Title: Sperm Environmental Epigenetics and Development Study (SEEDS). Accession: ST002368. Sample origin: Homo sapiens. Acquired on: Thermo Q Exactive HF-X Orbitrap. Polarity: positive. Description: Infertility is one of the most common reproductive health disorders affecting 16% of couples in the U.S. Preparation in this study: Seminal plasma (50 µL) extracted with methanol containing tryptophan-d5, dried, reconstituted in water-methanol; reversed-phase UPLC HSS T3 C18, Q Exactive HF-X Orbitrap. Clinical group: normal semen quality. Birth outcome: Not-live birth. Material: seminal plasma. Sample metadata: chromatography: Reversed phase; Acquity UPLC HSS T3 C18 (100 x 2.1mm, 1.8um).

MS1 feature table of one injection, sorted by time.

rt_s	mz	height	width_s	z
549	965.4971	2.6e6	11	3
549	321.1668	2.0e6	5	-
549	245.1534	2.0e6	5	-
549	734.1115	1.4e6	11	-
551	345.1669	2.3e7	5	1
551	305.1744	1.4e7	5	1
551	287.1638	3.5e6	8	-
551	205.9876	3.3e6	136	-
551	83.0855	2.1e6	70	-
553	504.2816	3.5e6	5	-
554	474.2518	1.5e7	7	-
554	784.9105	1.3e7	9	-
554	785.1613	1.1e7	9	-
554	259.1690	2.1e6	7	-
554	171.1168	1.5e6	10	-
554	462.2484	1.4e6	6	-
554	387.1775	8.3e5	14	-
555	411.2051	1.8e7	4	-
555	187.1328	1.7e7	4	1
555	109.1012	1.5e7	4	1
555	283.2053	1.4e7	4	-
555	261.1847	6.0e6	4	-
555	310.2009	5.5e6	6	-
555	91.0542	4.2e6	6	-
555	145.1012	3.2e6	4	-
555	131.0856	2.9e6	6	-
555	105.0699	2.3e6	6	-
555	159.1168	2.2e6	4	-
555	119.0856	1.8e6	10	-
555	107.0856	1.8e6	6	-
555	219.1379	1.6e6	9	-
555	235.1301	1.5e6	13	-
555	94.0413	1.1e6	7	-
555	93.0699	1.1e6	11	-
555	111.0805	9.3e5	11	-
555	463.2800	9.2e5	6	-
557	243.0902	7.0e6	6	-
557	155.1066	5.9e6	7	-
557	259.0625	4.7e6	6	-
557	217.0470	4.3e6	4	-
557	405.1880	3.7e6	6	-
557	173.1172	3.4e6	7	-
557	213.1096	3.1e6	7	-
557	163.0389	2.6e6	7	-
557	127.1118	2.4e6	7	-
557	237.1095	2.3e6	7	-
557	172.1332	2.2e6	6	-
557	290.0808	2.0e6	6	-
557	258.0547	1.9e6	6	-
557	137.0961	1.8e6	7	-
557	209.1147	1.6e6	7	-
557	261.0629	1.4e6	6	-
557	190.1437	1.3e6	6	-
558	765.3906	2.2e7	6	2
558	765.1400	1.3e7	6	2
558	149.0106	1.7e6	14	-
558	774.8777	1.6e6	7	-
560	347.1827	1.7e7	7	1
560	163.0753	1.8e6	7	-
560	185.0573	1.3e6	6	-
560	422.2535	8.9e5	10	-
561	784.6600	1.8e7	9	2
561	407.1738	1.4e7	6	1
561	307.1900	1.2e7	6	-
561	289.1795	7.3e6	6	-
561	423.1462	6.1e6	4	-
561	452.3005	5.7e6	6	1
561	271.1690	5.7e6	6	-
561	464.3005	4.5e6	6	-
561	273.1846	4.2e6	7	-
561	413.1907	4.0e6	6	-
561	482.3112	3.4e6	6	-
561	243.1742	3.4e6	6	-
561	287.2003	3.3e6	9	-
561	95.0855	3.2e6	11	-
561	794.3973	2.7e6	9	-
561	225.1637	2.7e6	7	-
561	407.1824	2.2e6	6	-
561	434.2535	1.7e6	6	-
561	169.1011	1.4e6	7	-
562	314.1828	1.3e6	36	-
564	163.9766	2.4e7	12	1
564	132.9583	1.6e7	25	-
564	450.2847	1.0e7	6	1
564	134.9964	7.7e6	9	-
564	155.0295	4.1e6	136	-
564	229.1409	4.0e6	4	-
564	405.1582	1.9e6	17	-
564	385.2193	1.2e6	15	-
565	496.2692	9.0e6	9	1
565	129.0303	4.2e6	136	-
567	409.2192	1.8e6	17	-
567	649.3289	1.5e6	7	-
567	161.0565	9.6e5	115	-
567	649.1285	9.4e5	11	1
567	241.1408	9.0e5	6	-
568	807.9907	3.5e6	8	-
568	649.5304	2.0e6	12	-
568	649.7312	1.5e6	16	-
570	807.7905	5.5e6	5	-
570	371.1825	3.6e6	8	-
570	835.1632	3.6e6	8	2
570	807.5904	3.4e6	8	-
570	808.1912	2.2e6	8	-
570	811.4092	1.5e6	14	2
571	181.1222	3.3e6	5	-
571	135.1168	3.0e6	6	-
571	811.6611	2.9e6	9	2
571	303.1952	1.9e6	5	-
571	811.1586	1.0e6	12	-
572	269.1897	2.6e7	5	-
572	213.1272	2.5e7	5	-
572	255.1740	2.3e7	5	-
572	91.0542	2.1e7	5	-
572	243.1741	2.1e7	5	-
572	775.3940	2.0e7	5	-
572	263.2002	2.0e7	5	1
572	145.1012	1.4e7	5	-
572	129.0699	1.4e7	5	-
572	423.1460	1.4e7	5	-
572	201.1273	1.3e7	5	-
572	225.1636	1.3e7	5	-
572	95.0855	1.3e7	5	-
572	173.0960	1.2e7	5	-
572	347.2213	1.2e7	5	-
572	97.8004	1.2e7	5	-
572	105.0699	1.2e7	5	-
572	187.1117	1.2e7	5	-
572	215.1065	1.2e7	5	-
572	171.1167	1.2e7	5	-
572	203.1065	1.1e7	5	-
572	149.0961	1.1e7	5	-
572	117.0699	1.1e7	5	-
572	185.1324	1.1e7	5	-
572	207.1014	1.1e7	5	-
572	227.1792	1.1e7	5	-
572	319.2264	1.0e7	8	-
572	395.2399	1.0e7	3	-
572	87.8024	1.0e7	5	-
572	161.0960	1.0e7	5	-
572	143.0855	1.0e7	5	-
572	217.1221	1.0e7	5	-
572	253.1584	9.9e6	7	-
572	169.1011	9.7e6	5	-
572	233.1170	9.5e6	5	-
572	128.0620	9.3e6	5	1
572	159.1168	9.3e6	5	-
572	119.0855	9.0e6	5	-
572	245.1898	8.8e6	5	-
572	307.1900	8.6e6	5	-
572	157.1012	8.5e6	5	-
572	407.1825	8.5e6	5	-
572	155.0855	8.5e6	5	-
572	219.1014	8.4e6	5	-
572	191.1065	8.3e6	5	-
572	185.0960	8.2e6	5	-
572	83.2998	8.1e6	4	-
572	219.1378	7.7e6	5	-
572	251.1791	7.7e6	5	-
572	195.1167	7.6e6	5	-
572	255.1376	7.6e6	5	-
572	237.1636	7.5e6	5	-
572	175.1117	7.5e6	5	-
572	199.1116	7.4e6	5	-
572	147.0804	7.4e6	5	-
572	183.1168	7.4e6	5	-
572	171.0803	7.2e6	5	-
572	405.1359	7.1e6	5	-
572	404.1278	7.1e6	6	-
572	97.8014	7.0e6	4	-
572	205.1222	6.7e6	5	-
572	133.1012	6.7e6	5	-
572	189.1273	6.4e6	5	-
572	167.1066	6.2e6	5	-
572	305.2108	6.1e6	5	-
572	141.0698	6.1e6	5	-
572	413.1906	6.1e6	5	-
572	159.0804	6.1e6	5	-
572	135.0804	6.0e6	5	-
572	181.1011	6.0e6	5	-
572	81.0699	5.9e6	5	-
572	131.0492	5.7e6	5	-
572	239.1428	5.7e6	5	-
572	121.1012	5.6e6	5	-
572	115.0542	5.6e6	5	-
572	145.0648	5.5e6	5	-
572	425.1463	5.4e6	8	-
572	107.0855	5.3e6	5	-
572	107.0491	5.1e6	5	-
572	229.1222	5.1e6	5	-
572	109.0648	5.1e6	5	-
572	94.0413	5.1e6	5	-
572	233.1534	5.1e6	5	-
572	121.0648	5.0e6	5	-
572	207.1378	4.9e6	5	-
572	133.0648	4.8e6	5	-
572	163.1117	4.7e6	5	-
572	147.1168	4.4e6	6	-
572	93.0699	4.2e6	5	-
572	197.1324	4.1e6	5	-
